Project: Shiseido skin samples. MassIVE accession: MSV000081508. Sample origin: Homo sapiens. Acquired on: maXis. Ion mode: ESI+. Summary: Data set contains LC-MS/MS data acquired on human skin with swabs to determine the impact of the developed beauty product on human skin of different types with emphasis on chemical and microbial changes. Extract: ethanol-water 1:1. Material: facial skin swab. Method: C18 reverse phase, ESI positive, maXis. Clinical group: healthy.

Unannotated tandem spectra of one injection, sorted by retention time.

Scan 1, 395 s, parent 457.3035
[
[109.0980,57%]
[175.0810,62%]
[255.2294,100%]
[265.8130,70%]
[279.0248,50%]
[283.0967,58%]
[288.1999,47%]
[294.8333,55%]
[391.9866,57%]
[454.7669,59%]
]

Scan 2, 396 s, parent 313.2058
[
[207.0513,71%]
[213.0450,56%]
[222.0978,72%]
[251.0779,34%]
[254.8648,41%]
[263.0369,36%]
[282.9062,45%]
[311.1903,41%]
[311.2544,100%]
[311.7014,48%]
]

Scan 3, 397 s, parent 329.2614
[
[107.0861,24%]
[121.0984,31%]
[135.1164,46%]
[179.1238,21%]
[219.2074,47%]
[237.2163,50%]
[255.2264,23%]
[268.1973,22%]
[311.2574,100%]
[312.2737,21%]
]

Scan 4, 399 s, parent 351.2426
[
[197.0146,52%]
[232.8545,58%]
[254.8616,64%]
[267.0689,47%]
[293.1705,48%]
[318.1992,64%]
[327.1528,62%]
[330.1137,58%]
[330.2032,67%]
[349.1849,100%]
]

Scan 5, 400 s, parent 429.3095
[
[153.0602,82%]
[322.1202,65%]
[369.3079,64%]
[378.2031,70%]
[403.0384,100%]
[413.2376,71%]
[419.7110,71%]
[425.2291,64%]
[425.7303,84%]
[427.2756,87%]
]

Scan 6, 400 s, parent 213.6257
[
[97.1039,32%]
[98.9749,29%]
[103.0202,49%]
[112.9890,30%]
[121.1014,32%]
[123.1195,29%]
[131.0009,62%]
[150.0147,35%]
[167.0226,100%]
[171.0122,32%]
]

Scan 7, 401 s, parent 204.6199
[
[95.0846,16%]
[100.9871,14%]
[131.0001,100%]
[149.0122,53%]
[162.0053,16%]
[163.1537,12%]
[167.0196,65%]
[186.0056,13%]
[194.1156,17%]
[202.1190,21%]
]

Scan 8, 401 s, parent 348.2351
[
[112.0328,21%]
[121.1013,14%]
[125.0987,16%]
[223.0486,25%]
[230.1362,13%]
[237.2216,18%]
[293.1725,21%]
[311.1902,46%]
[329.2037,25%]
[348.2400,100%]
]

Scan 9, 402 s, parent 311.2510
[
[93.0650,73%]
[107.0850,45%]
[111.1047,51%]
[129.0522,49%]
[198.1170,49%]
[221.1413,43%]
[252.9210,66%]
[269.9164,100%]
[275.1784,57%]
[279.0942,57%]
]

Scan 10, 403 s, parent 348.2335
[
[189.0025,100%]
[225.8813,79%]
[226.8980,60%]
[292.1512,66%]
[309.1261,54%]
[310.8703,54%]
[316.8352,49%]
[338.8886,72%]
[346.2612,72%]
[348.2368,62%]
]

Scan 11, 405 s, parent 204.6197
[
[86.1072,39%]
[130.9986,100%]
[145.9550,40%]
[149.0129,92%]
[149.1297,31%]
[167.0245,80%]
[167.0410,47%]
[169.1474,35%]
[185.0351,37%]
[202.1204,65%]
]

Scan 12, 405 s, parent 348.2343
[
[121.1015,22%]
[131.0005,26%]
[219.2088,31%]
[237.2189,57%]
[238.2219,18%]
[293.1762,46%]
[311.1867,70%]
[311.2617,17%]
[329.1971,100%]
[329.2646,67%]
]

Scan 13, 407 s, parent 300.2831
[
[125.1352,21%]
[126.1312,21%]
[205.0201,27%]
[221.2325,24%]
[263.9085,20%]
[282.2862,13%]
[283.1660,25%]
[283.2488,17%]
[290.1010,20%]
[300.2832,100%]
]

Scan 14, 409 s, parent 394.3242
[
[139.0330,100%]
[151.1217,55%]
[181.0826,73%]
[207.0535,64%]
[233.0735,55%]
[308.8817,55%]
[315.1810,55%]
[325.1934,62%]
[348.3187,63%]
[367.8612,89%]
]

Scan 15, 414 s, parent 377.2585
[
[145.0068,37%]
[194.9836,36%]
[195.1183,100%]
[196.0878,35%]
[253.8525,35%]
[255.2274,71%]
[265.1982,40%]
[269.2321,57%]
[327.0230,42%]
[337.1258,34%]
]

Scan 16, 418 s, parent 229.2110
[
[99.1153,17%]
[113.9859,12%]
[117.0905,25%]
[118.0952,14%]
[131.0027,13%]
[161.1328,15%]
[193.0414,11%]
[207.1375,13%]
[211.0548,12%]
[229.2149,100%]
]

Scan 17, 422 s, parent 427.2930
[
[175.0772,57%]
[178.1038,72%]
[187.0947,64%]
[264.8798,60%]
[326.8031,63%]
[329.7303,100%]
[355.2082,67%]
[357.3651,66%]
[393.2760,63%]
[425.2525,62%]
]

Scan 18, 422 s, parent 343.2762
[
[125.0921,31%]
[205.0995,38%]
[210.0716,32%]
[233.2232,41%]
[251.2387,66%]
[259.1138,32%]
[276.0966,35%]
[325.2377,50%]
[325.2727,100%]
[343.2740,57%]
]

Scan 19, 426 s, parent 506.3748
[
[166.1180,21%]
[184.1329,31%]
[186.1483,17%]
[258.1665,100%]
[259.1767,14%]
[302.1942,11%]
[314.1974,10%]
[334.2735,11%]
[335.2808,13%]
[504.3319,11%]
]

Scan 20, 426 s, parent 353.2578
[
[91.0563,58%]
[176.9292,40%]
[191.0076,51%]
[218.0359,49%]
[236.0453,71%]
[311.1891,42%]
[329.1576,45%]
[329.1976,100%]
[351.2072,41%]
[351.2610,39%]
]

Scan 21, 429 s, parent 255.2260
[
[125.0935,20%]
[129.0896,16%]
[157.1226,22%]
[171.1366,23%]
[179.1333,14%]
[185.1539,23%]
[219.2101,100%]
[237.2197,91%]
[238.2272,32%]
[255.2293,68%]
]

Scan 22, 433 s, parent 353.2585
[
[123.1151,63%]
[131.0965,100%]
[299.2650,57%]
[309.2175,56%]
[311.1484,89%]
[313.2796,56%]
[317.1962,84%]
[329.1580,53%]
[329.2074,70%]
[351.2187,76%]
]

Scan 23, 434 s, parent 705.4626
[
[164.1104,6%]
[283.2551,6%]
[284.1379,6%]
[284.2679,8%]
[463.2378,6%]
[701.4357,12%]
[701.9371,100%]
[702.4402,66%]
[702.9395,28%]
[703.4387,7%]
]

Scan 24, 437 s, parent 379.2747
[
[223.0766,7%]
[241.0486,6%]
[272.8784,7%]
[281.0833,6%]
[287.0819,6%]
[299.1909,6%]
[337.1658,13%]
[337.1915,9%]
[351.1939,7%]
[379.2784,100%]
]

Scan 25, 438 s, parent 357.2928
[
[118.0936,11%]
[121.1119,11%]
[244.9032,18%]
[247.2463,9%]
[265.2513,21%]
[267.2588,10%]
[339.2900,20%]
[341.2510,8%]
[355.2603,100%]
[357.2972,11%]
]

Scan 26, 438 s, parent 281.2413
[
[84.0567,32%]
[95.0850,34%]
[123.1131,37%]
[125.1295,49%]
[193.9434,34%]
[245.2496,32%]
[263.2390,100%]
[269.9145,31%]
[278.9048,30%]
[281.2412,34%]
]

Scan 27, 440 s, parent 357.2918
[
[109.1027,15%]
[121.1014,17%]
[177.1649,7%]
[247.2413,33%]
[265.2501,100%]
[266.2590,11%]
[283.2627,19%]
[339.2854,39%]
[340.2942,17%]
[357.2966,12%]
]

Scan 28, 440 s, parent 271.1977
[
[101.0364,100%]
[151.9370,45%]
[195.1413,95%]
[196.0670,72%]
[236.0087,24%]
[247.9633,63%]
[249.1438,81%]
[253.2500,56%]
[266.2530,44%]
]

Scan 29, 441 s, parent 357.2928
[
[95.0854,6%]
[121.1000,8%]
[123.1170,11%]
[135.1182,7%]
[247.2410,32%]
[265.2510,100%]
[266.2538,33%]
[283.2613,15%]
[339.2883,53%]
[357.2980,26%]
]

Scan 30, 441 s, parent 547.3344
[
[119.0831,11%]
[133.0710,12%]
[178.1139,8%]
[279.1976,9%]
[283.2605,100%]
[284.2652,32%]
[297.2824,9%]
[531.2897,9%]
[544.3400,16%]
[544.3865,9%]
]

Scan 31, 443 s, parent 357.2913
[
[218.9332,21%]
[245.2363,21%]
[247.2378,83%]
[263.7551,20%]
[265.2538,100%]
[281.2583,23%]
[288.9095,25%]
[309.9164,21%]
[328.8568,24%]
[355.2598,33%]
]

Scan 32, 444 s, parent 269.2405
[
[95.0854,91%]
[97.1030,57%]
[107.0827,16%]
[139.1149,23%]
[163.1835,23%]
[195.1716,18%]
[233.2237,45%]
[234.2313,21%]
[251.2351,100%]
[269.2411,29%]
]

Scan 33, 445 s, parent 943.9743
[
[304.1845,14%]
[448.2194,14%]
[511.1292,14%]
[646.3530,15%]
[775.6273,12%]
[939.5278,19%]
[939.6199,36%]
[940.6304,100%]
[941.5674,13%]
[941.6425,19%]
]

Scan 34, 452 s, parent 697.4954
[
[283.2602,100%]
[284.2650,34%]
[285.2676,6%]
[311.2908,18%]
[412.2163,5%]
[415.3339,6%]
[694.4453,14%]
[694.9431,11%]
[695.4419,9%]
[695.9537,6%]
]

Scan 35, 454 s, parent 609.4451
[
[283.2603,100%]
[284.2670,13%]
]

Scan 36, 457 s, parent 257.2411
[
[88.0449,73%]
[95.0855,92%]
[97.1003,82%]
[103.0756,82%]
[107.0850,87%]
[159.1384,83%]
[167.0811,100%]
[198.9895,88%]
[251.9084,88%]
[252.9160,82%]
]

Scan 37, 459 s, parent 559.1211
[
[133.0855,100%]
[257.0683,57%]
[261.1096,41%]
[276.1531,39%]
[295.6963,36%]
[333.1945,37%]
[421.2396,45%]
[463.2581,50%]
[551.3705,58%]
[557.3058,56%]
]

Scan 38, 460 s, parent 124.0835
[
[123.0896,24%]
[124.0372,8%]
[124.0856,100%]
[124.1165,9%]
]

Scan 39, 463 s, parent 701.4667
[
[215.2298,89%]
[238.1410,58%]
[286.9519,67%]
[287.0186,63%]
[310.2818,100%]
[311.2879,69%]
[419.2237,100%]
[463.2656,80%]
[692.0834,66%]
[699.4474,62%]
]

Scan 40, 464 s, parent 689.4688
[
[223.0672,1%]
[312.2867,1%]
[347.2814,1%]
[351.8369,1%]
[419.2212,1%]
[495.6546,1%]
[627.4981,1%]
[686.4051,1%]
[687.4552,1%]
[689.4781,100%]
]

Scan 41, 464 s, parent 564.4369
[
[177.1108,11%]
[237.1068,5%]
[284.2616,5%]
[309.2766,100%]
[310.2780,8%]
[311.2912,6%]
[527.9805,5%]
[547.4212,17%]
[548.4252,9%]
[562.3582,5%]
]

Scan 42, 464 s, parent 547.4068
[
[125.9665,18%]
[133.0830,17%]
[238.0416,17%]
[309.2730,100%]
[310.2735,14%]
[315.2837,16%]
[337.3097,13%]
[544.3869,20%]
[545.3401,16%]
[547.4109,13%]
]

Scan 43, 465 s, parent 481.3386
[
[123.1185,67%]
[266.9033,55%]
[312.2959,46%]
[326.3124,54%]
[327.3435,62%]
[366.2658,53%]
[375.1936,59%]
[383.3251,100%]
[449.6672,74%]
[479.3289,75%]
]

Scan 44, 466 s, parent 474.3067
[
[90.0629,27%]
[163.1082,18%]
[333.2021,28%]
[337.2736,23%]
[346.7838,18%]
[375.2872,29%]
[459.4345,24%]
[463.3359,25%]
[472.3399,26%]
[474.3131,100%]
]

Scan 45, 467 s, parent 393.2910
[
[127.1445,9%]
[177.1104,7%]
[196.8622,7%]
[349.1852,5%]
[353.2772,4%]
[355.0263,2%]
[355.3125,3%]
[391.1102,4%]
[393.2947,100%]
]

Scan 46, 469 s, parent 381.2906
[
[97.9878,15%]
[233.0794,16%]
[240.8874,12%]
[253.2009,4%]
[381.2960,100%]
]

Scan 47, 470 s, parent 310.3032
[
[111.1148,23%]
[119.0822,18%]
[123.1145,15%]
[128.1055,20%]
[174.9415,19%]
[270.8834,17%]
[275.2769,16%]
[283.1890,15%]
[293.2751,27%]
[310.3048,100%]
]

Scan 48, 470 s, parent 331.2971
[
[89.0420,18%]
[117.0760,17%]
[147.0807,24%]
[162.9021,25%]
[180.9143,30%]
[285.8916,19%]
[313.2932,31%]
[315.2143,13%]
[315.2953,14%]
[331.3010,100%]
]

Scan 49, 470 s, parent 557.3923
[
[133.0833,2%]
[162.9076,3%]
[215.8847,2%]
[319.0153,3%]
[377.2195,2%]
[484.0950,3%]
[554.8442,2%]
[555.3594,2%]
[555.4093,2%]
[557.4001,100%]
]

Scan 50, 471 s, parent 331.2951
[
[91.0560,100%]
[162.8998,17%]
[189.0347,48%]
[219.0886,22%]
[269.9534,76%]
[295.8620,22%]
[313.2812,61%]
[313.3036,58%]
]

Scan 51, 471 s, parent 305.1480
[
[186.8869,100%]
[227.0537,64%]
[238.9057,82%]
[285.8200,49%]
[303.1713,73%]
]

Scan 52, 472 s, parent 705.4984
[
[89.0573,65%]
[189.0896,63%]
[230.8916,77%]
[291.1759,100%]
[337.3042,81%]
[498.3383,68%]
[535.3600,62%]
[629.3683,67%]
[649.3272,65%]
[671.4321,62%]
]

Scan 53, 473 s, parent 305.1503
[
[90.9784,77%]
[115.0712,64%]
[121.0970,100%]
[123.1205,92%]
[185.0056,87%]
[245.8693,83%]
[283.9057,93%]
[293.8940,84%]
[297.2525,73%]
[303.1392,66%]
]

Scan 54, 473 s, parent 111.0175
[
[97.0301,85%]
[109.0176,100%]
]

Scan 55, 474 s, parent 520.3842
[
[142.0816,34%]
[161.1261,45%]
[177.1120,49%]
[251.1788,39%]
[272.1853,100%]
[282.2836,38%]
[309.2807,41%]
[311.1495,55%]
[334.2757,90%]
[481.2458,36%]
]

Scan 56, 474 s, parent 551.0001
[
[96.0273,34%]
[158.9600,26%]
[223.2028,26%]
[297.2784,100%]
[473.5003,30%]
[528.0056,37%]
[533.1404,26%]
[539.5156,29%]
[547.0024,26%]
[549.3958,31%]
]

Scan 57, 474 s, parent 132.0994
[
[86.0981,83%]
[98.8884,30%]
[101.0150,66%]
[109.0157,55%]
[115.9623,55%]
[126.9714,56%]
[132.1000,100%]
]

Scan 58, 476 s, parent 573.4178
[
[110.1013,58%]
[117.9587,73%]
[123.0401,61%]
[143.0903,75%]
[258.1671,80%]
[334.2482,75%]
[382.2974,62%]
[407.9634,69%]
[562.3519,58%]
[571.4214,100%]
]

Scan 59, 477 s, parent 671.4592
[
[142.9337,12%]
[181.0040,13%]
[351.2377,22%]
[364.2511,16%]
[415.1299,18%]
[466.7213,14%]
[632.8438,12%]
[638.6727,13%]
[656.9160,14%]
[671.4647,100%]
]

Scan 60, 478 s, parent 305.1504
[
[90.9761,57%]
[137.0711,34%]
[163.9109,12%]
[232.8959,68%]
[288.8527,55%]
[288.8960,100%]
]

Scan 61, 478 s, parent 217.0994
[
[200.9248,58%]
[201.0753,100%]
]

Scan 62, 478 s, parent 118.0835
[
[115.5234,18%]
[118.0845,100%]
]

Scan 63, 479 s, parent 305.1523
[
[162.9002,33%]
[164.9007,75%]
[200.8581,70%]
[221.0907,82%]
[280.8394,100%]
]

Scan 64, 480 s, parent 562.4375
[
[172.0965,22%]
[224.2035,28%]
[314.2257,27%]
[315.2316,30%]
[334.2878,30%]
[354.2629,21%]
[430.7331,23%]
[559.5146,21%]
[560.8030,21%]
[562.4454,100%]
]

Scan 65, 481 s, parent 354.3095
[
[97.1079,86%]
[159.1205,59%]
[313.2954,66%]
[331.3015,100%]
[332.3048,48%]
[349.3052,78%]
[349.3487,41%]
[350.3149,50%]
[352.7878,43%]
[354.3056,88%]
]

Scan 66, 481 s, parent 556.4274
[
[95.0879,17%]
[109.1024,11%]
[234.1786,13%]
[240.9211,11%]
[251.1241,10%]
[308.2228,19%]
[320.8716,11%]
[368.9879,13%]
[552.8609,13%]
[556.4302,100%]
]

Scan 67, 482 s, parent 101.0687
[
[97.0259,28%]
[101.0685,100%]
]

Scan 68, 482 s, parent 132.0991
[
[86.0959,81%]
[87.0968,46%]
[100.0099,41%]
[111.0163,42%]
[112.0156,43%]
[117.9577,27%]
[119.0230,34%]
[120.0319,47%]
[121.0232,47%]
[132.1001,100%]
]

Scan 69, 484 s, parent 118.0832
[
[117.1015,21%]
[118.0865,100%]
[118.1145,21%]
]

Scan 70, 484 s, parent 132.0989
[
[86.0964,53%]
[86.1176,62%]
[100.9718,40%]
[101.0118,71%]
[111.0207,100%]
[116.9754,42%]
[117.9720,41%]
[120.0243,82%]
[124.9701,37%]
[128.9596,35%]
]

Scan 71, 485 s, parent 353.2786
[
[159.1170,68%]
[177.9351,88%]
[309.0435,63%]
[310.0674,55%]
[313.2850,74%]
[313.8753,75%]
[328.8698,57%]
[331.3073,100%]
[334.9785,68%]
[349.3268,55%]
]

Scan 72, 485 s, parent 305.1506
[
[158.9649,11%]
[184.8812,3%]
[218.8756,9%]
[219.8563,13%]
[249.8895,12%]
[253.9058,6%]
[258.9965,10%]
[263.9002,9%]
[281.8979,9%]
[305.1552,100%]
]

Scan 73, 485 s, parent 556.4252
[
[89.0593,96%]
[245.1660,100%]
[290.2668,62%]
[308.2159,79%]
[310.2187,58%]
[334.3078,60%]
[415.1651,71%]
[418.7818,65%]
[498.6787,83%]
[554.4510,57%]
]

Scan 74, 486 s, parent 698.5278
[
[162.9050,15%]
[238.9693,13%]
[311.2947,100%]
[443.2527,9%]
[502.3289,14%]
[679.4330,9%]
[680.4552,10%]
[696.7120,15%]
[696.9354,10%]
[698.5357,71%]
]

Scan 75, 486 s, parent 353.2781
[
[90.9743,41%]
[117.9586,32%]
[159.0905,30%]
[189.0874,11%]
[189.8417,8%]
[299.3067,20%]
[326.8651,21%]
[331.3189,38%]
[351.2949,26%]
[353.2827,100%]
]

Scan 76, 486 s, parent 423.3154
[
[169.0502,55%]
[184.8884,54%]
[190.9953,46%]
[240.9184,52%]
[285.8206,44%]
[299.8681,43%]
[308.8638,74%]
[365.7163,83%]
[388.3436,64%]
[421.3052,100%]
]

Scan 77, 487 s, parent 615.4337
[
[139.1379,41%]
[154.0848,55%]
[207.0379,47%]
[350.2709,95%]
[460.3618,52%]
[559.4769,42%]
[595.3614,45%]
[596.4677,40%]
[613.3499,56%]
[613.4276,100%]
]

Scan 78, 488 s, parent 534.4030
[
[105.0678,73%]
[149.1271,52%]
[201.1626,66%]
[240.1666,100%]
[281.2464,79%]
[285.1784,53%]
[308.2798,62%]
[344.8010,57%]
[426.2650,59%]
[448.8141,57%]
]

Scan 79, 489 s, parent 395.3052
[
[184.8810,8%]
[277.0344,7%]
[282.8075,9%]
[341.2263,10%]
[347.7664,10%]
[353.2789,8%]
[359.2029,7%]
[373.2741,9%]
[393.2127,16%]
[395.3109,100%]
]

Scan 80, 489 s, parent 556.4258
[
[95.0844,65%]
[145.1036,60%]
[173.0953,65%]
[223.1347,80%]
[234.1881,100%]
[309.2266,65%]
[317.1574,66%]
[364.2492,57%]
[382.7795,58%]
[402.1089,65%]
]

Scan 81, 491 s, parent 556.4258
[
[111.0764,36%]
[184.8863,28%]
[232.9731,34%]
[249.9228,31%]
[308.2197,100%]
[309.2223,34%]
[319.2788,28%]
[334.2733,56%]
[383.1971,49%]
[554.3979,76%]
]

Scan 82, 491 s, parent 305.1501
[
[80.9465,16%]
[118.9652,45%]
[223.8655,38%]
[244.1093,76%]
[245.1237,100%]
[280.8418,46%]
[283.9792,44%]
[285.2848,29%]
[286.8127,48%]
[289.1281,21%]
]

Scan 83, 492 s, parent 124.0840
[
[97.1220,1%]
[124.0860,100%]
]

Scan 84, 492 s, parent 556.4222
[
[177.1036,24%]
[187.1461,33%]
[230.1864,21%]
[261.1990,21%]
[306.8414,23%]
[308.2203,100%]
[309.2418,27%]
[316.2803,23%]
[334.2647,24%]
[549.3241,20%]
]

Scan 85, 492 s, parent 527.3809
[
[184.8868,78%]
[190.9691,54%]
[208.9145,100%]
[302.1018,80%]
[354.3397,41%]
[393.1551,53%]
[408.0375,50%]
[484.3013,90%]
[493.5118,56%]
[525.3677,99%]
]

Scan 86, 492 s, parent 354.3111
[
[100.0599,73%]
[218.9153,51%]
[229.2011,73%]
[237.0777,39%]
[313.2917,38%]
[313.9207,71%]
[314.8245,44%]
[329.8831,57%]
[331.3141,100%]
[332.3090,48%]
]

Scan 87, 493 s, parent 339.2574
[
[184.8868,99%]
[216.1220,66%]
[221.8810,100%]
[282.2017,26%]
]

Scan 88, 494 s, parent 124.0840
[
[97.0737,3%]
[124.0861,100%]
]

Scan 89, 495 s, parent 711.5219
[
[196.1203,27%]
[233.1694,32%]
[334.2672,41%]
[365.7878,38%]
[384.2351,44%]
[408.9067,27%]
[427.2670,34%]
[547.6542,31%]
[564.4575,30%]
[711.5286,100%]
]

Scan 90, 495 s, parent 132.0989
[
[86.0948,100%]
[100.0135,55%]
[111.0225,60%]
[112.0164,49%]
[132.1016,87%]
]

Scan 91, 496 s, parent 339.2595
[
[177.1142,100%]
[281.8871,60%]
[319.2564,78%]
[337.0963,92%]
]

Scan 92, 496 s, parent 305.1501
[
[243.8790,6%]
[251.9116,4%]
[264.8979,12%]
[305.1542,100%]
]

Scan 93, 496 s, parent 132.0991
[
[86.0956,74%]
[98.9666,8%]
[109.8988,16%]
[115.9623,97%]
[120.0257,71%]
[126.9563,100%]
]

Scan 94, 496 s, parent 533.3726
[
[89.0761,67%]
[97.1069,62%]
[142.0795,55%]
[184.8971,100%]
[233.1093,68%]
[343.7450,66%]
[391.0044,61%]
[395.2229,55%]
[431.2738,67%]
[488.7964,56%]
]

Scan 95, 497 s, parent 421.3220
[
[85.1051,12%]
[184.8862,15%]
[189.0063,6%]
[203.1820,9%]
[226.9533,11%]
[284.8098,7%]
[308.8964,6%]
[376.3177,11%]
[376.8982,8%]
[421.3254,100%]
]

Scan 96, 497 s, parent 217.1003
[
[80.9482,100%]
[200.9234,66%]
]

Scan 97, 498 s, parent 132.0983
[
[131.6790,13%]
[131.8041,14%]
[132.1006,100%]
]

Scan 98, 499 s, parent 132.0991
[
[86.1017,13%]
[98.9620,17%]
[99.5114,100%]
[99.6453,7%]
[103.2749,5%]
[108.5148,46%]
[108.5463,6%]
[117.5207,24%]
[132.0990,33%]
]

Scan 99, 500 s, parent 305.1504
[
[113.0952,10%]
[207.9753,10%]
[218.8986,8%]
[246.0132,1%]
[253.9072,11%]
[261.1131,9%]
[262.8925,9%]
[305.1549,100%]
]

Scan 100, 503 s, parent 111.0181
[
[87.0020,90%]
[107.0100,100%]
[109.0175,78%]
]
